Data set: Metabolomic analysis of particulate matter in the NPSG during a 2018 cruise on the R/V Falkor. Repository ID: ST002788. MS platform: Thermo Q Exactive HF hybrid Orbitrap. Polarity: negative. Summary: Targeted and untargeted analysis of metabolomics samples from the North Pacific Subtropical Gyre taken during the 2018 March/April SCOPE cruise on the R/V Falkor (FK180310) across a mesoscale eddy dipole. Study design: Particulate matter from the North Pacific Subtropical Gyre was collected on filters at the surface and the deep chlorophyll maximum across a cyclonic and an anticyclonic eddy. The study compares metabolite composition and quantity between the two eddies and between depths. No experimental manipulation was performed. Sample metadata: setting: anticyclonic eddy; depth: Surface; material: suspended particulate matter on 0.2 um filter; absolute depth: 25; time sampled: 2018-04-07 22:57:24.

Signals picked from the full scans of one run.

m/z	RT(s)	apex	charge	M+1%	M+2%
331.140	349	1.1e5	-	-	-
277.166	349	1.1e5	-	-	-
185.118	349	9.3e4	-	-	-
357.192	349	8.5e4	-	-	-
391.198	350	2.0e5	-	-	-
60.974	350	1.5e5	-	-	-
243.087	350	1.3e5	-	-	-
329.161	350	1.2e5	-	-	-
189.113	351	1.2e5	-	-	-
199.134	351	8.3e4	-	-	-
103.039	352	1.4e5	-	-	-
311.169	352	1.4e5	-	-	-
165.019	352	9.9e4	-	-	-
231.123	352	9.8e4	-	-	-
111.055	353	1.3e5	-	-	-
111.044	353	1.1e5	-	-	-
245.139	355	1.5e5	-	-	-
135.970	356	3.8e5	-	-	-
97.065	356	3.1e5	-	-	-
275.150	356	1.4e5	-	-	-
140.977	356	8.2e4	-	-	-
60.870	357	5.1e5	-	-	-
275.114	357	2.7e5	-	-	-
151.062	357	2.4e5	-	-	-
219.124	357	2.1e5	-	-	-
303.145	357	1.6e5	-	-	-
206.937	357	9.6e4	-	-	-
299.150	357	9.6e4	-	-	-
161.081	358	5.9e5	-	-	-
116.927	358	1.7e5	-	-	-
261.098	358	1.1e5	-	-	-
182.955	358	1.0e5	-	-	-
127.039	359	3.8e5	-	-	-
305.125	359	1.5e5	-	-	-
117.091	359	1.1e5	-	-	-
87.044	360	3.4e5	-	-	-
61.036	360	1.8e5	-	-	-
560.876	360	1.7e5	-	-	-
211.097	360	8.6e4	-	-	-
200.173	362	1.2e5	-	-	-
61.002	362	4.5e5	-	-	-
139.016	362	1.9e5	-	-	-
235.082	362	1.3e5	-	-	-
166.050	362	1.2e5	-	-	-
203.056	362	8.5e4	-	-	-
60.978	363	1.2e5	-	-	-
345.156	363	1.1e5	-	-	-
215.074	363	9.0e4	-	-	-
301.166	365	1.3e5	-	-	-
75.008	365	1.3e5	-	-	-
231.087	366	3.4e5	-	-	-
168.004	366	1.5e5	-	-	-
261.135	366	1.3e5	-	-	-
150.055	367	1.1e5	-	-	-
84.008	368	1.6e5	-	-	-
283.119	368	9.2e4	-	-	-
60.870	369	5.8e5	-	-	-
144.056	369	1.3e5	-	-	-
247.082	369	1.1e5	-	-	-
285.135	369	1.0e5	-	-	-
61.027	370	2.4e5	-	-	-
117.055	370	1.3e5	-	-	-
239.140	370	9.6e4	-	-	-
213.073	370	9.4e4	-	-	-
172.976	370	8.5e4	-	-	-
169.086	371	1.0e5	-	-	-
349.187	371	1.0e5	-	-	-
331.177	372	1.4e5	-	-	-
65.013	372	4.8e5	-	-	-
82.040	372	4.3e5	-	-	-
148.051	372	3.1e5	-	-	-
68.013	372	3.0e5	-	-	-
111.055	372	2.8e5	-	-	-
131.035	372	2.8e5	-	-	-
110.035	372	2.3e5	-	-	-
107.024	372	2.2e5	-	-	-
186.078	372	2.2e5	-	-	-
227.366	372	2.0e5	-	-	-
138.066	372	1.6e5	-	-	-
111.019	372	1.5e5	-	-	-
146.071	372	1.4e5	-	-	-
162.067	372	1.4e5	-	-	-
121.040	372	1.3e5	-	-	-
126.997	373	4.7e5	-	-	-
92.024	373	3.7e5	-	-	-
120.056	373	3.7e5	-	-	-
81.045	373	3.3e5	-	-	-
82.029	373	3.2e5	-	-	-
130.040	373	3.1e5	-	-	-
201.077	373	2.7e5	-	-	-
142.962	373	1.8e5	-	-	-
129.038	373	9.3e4	-	-	-
100.039	373	8.3e4	-	-	-
155.071	374	2.4e5	-	-	-
124.990	375	4.9e5	-	-	-
378.874	375	1.0e5	-	-	-
418.867	375	8.3e4	-	-	-
60.870	377	6.4e5	-	-	-
61.027	377	3.5e5	-	-	-
229.144	377	1.7e5	-	-	-
83.049	377	1.6e5	-	-	-
206.937	377	9.2e4	-	-	-
307.140	378	1.9e5	-	-	-
60.975	379	1.3e5	-	-	-
285.135	379	1.0e5	-	-	-
136.039	380	1.5e5	-	-	-
129.055	381	5.0e5	-	-	-
75.008	381	1.2e5	-	-	-
227.201	381	9.4e4	-	-	-
238.948	381	9.4e4	-	-	-
60.967	382	6.5e5	-	-	-
286.923	382	1.1e5	-	-	-
261.098	382	1.1e5	-	-	-
78.918	382	1.0e5	-	-	-
61.017	383	6.9e5	-	-	-
166.054	383	5.8e5	-	-	-
400.868	383	5.3e5	-	-	-
334.897	383	5.2e5	-	-	-
145.983	383	3.0e5	-	-	-
182.955	383	1.1e5	-	-	-
117.055	384	1.2e5	-	-	-
227.362	385	2.0e5	-	-	-
311.169	385	9.5e4	-	-	-
105.935	385	8.7e4	-	-	-
60.974	387	1.8e5	-	-	-
168.004	388	1.6e5	-	-	-
292.906	388	1.4e5	-	-	-
111.044	388	1.3e5	-	-	-
203.056	388	1.0e5	-	-	-
60.957	389	2.7e5	-	-	-
157.015	389	1.3e5	-	-	-
418.866	389	1.2e5	-	-	-
61.003	390	2.2e5	-	-	-
127.075	390	1.1e5	-	-	-
345.156	390	8.9e4	-	-	-
247.119	391	1.6e5	-	-	-
301.166	391	1.1e5	-	-	-
61.027	392	3.1e5	-	-	-
249.098	392	1.7e5	-	-	-
153.091	392	7.9e4	-	-	-
243.087	393	1.5e5	-	-	-
111.019	393	1.0e5	-	-	-
171.067	394	3.5e5	-	-	-
133.051	394	2.2e5	-	-	-
239.140	394	1.2e5	-	-	-
319.140	394	9.3e4	-	-	-
60.870	395	6.4e5	-	-	-
363.166	395	1.0e5	-	-	-
60.016	395	1.0e5	-	-	-
102.055	395	9.9e4	-	-	-
299.150	395	9.0e4	-	-	-
103.039	396	1.3e5	-	-	-
339.905	397	4.1e5	-	-	-
65.013	397	3.5e5	-	-	-
68.013	397	2.7e5	-	-	-
137.035	397	1.7e5	-	-	-
99.019	397	1.4e5	-	-	-
278.133	397	1.3e5	-	-	-
100.039	397	1.3e5	-	-	-
213.073	397	1.2e5	-	-	-
166.050	397	1.0e5	-	-	-
60.870	398	6.0e5	-	-	-
99.044	398	2.7e5	-	-	-
60.974	398	1.6e5	-	-	-
117.055	398	1.3e5	-	-	-
329.161	398	1.2e5	-	-	-
75.008	399	1.9e5	-	-	-
61.010	399	1.9e5	-	-	-
162.067	399	1.5e5	-	-	-
133.015	400	1.6e5	-	-	-
61.010	400	1.3e5	-	-	-
177.076	401	4.2e5	-	-	-
131.035	401	2.2e5	-	-	-
261.098	401	1.5e5	-	-	-
95.024	401	1.5e5	-	-	-
191.092	402	1.3e5	-	-	-
145.983	402	1.1e5	-	-	-
293.125	402	1.0e5	-	-	-
203.056	402	1.0e5	-	-	-
60.870	403	5.7e5	-	-	-
375.203	403	8.4e4	-	-	-
172.023	404	2.0e5	-	-	-
124.998	404	1.0e5	-	-	-
184.968	404	1.2e5	-	-	-
200.173	404	9.7e4	-	-	-
60.957	405	3.0e5	-	-	-
111.044	405	1.1e5	-	-	-
173.045	406	6.1e5	-	-	-
560.876	406	1.6e5	-	-	-
101.034	406	1.3e5	-	-	-
331.177	406	1.1e5	-	-	-
214.080	406	1.1e5	-	-	-
175.021	406	1.1e5	-	-	-
227.201	407	1.0e5	-	-	-
273.098	409	1.8e5	-	-	-
261.135	409	1.1e5	-	-	-
65.997	410	2.5e5	-	-	-
61.036	410	2.0e5	-	-	-
61.998	410	1.8e5	-	-	-
114.019	410	1.5e5	-	-	-
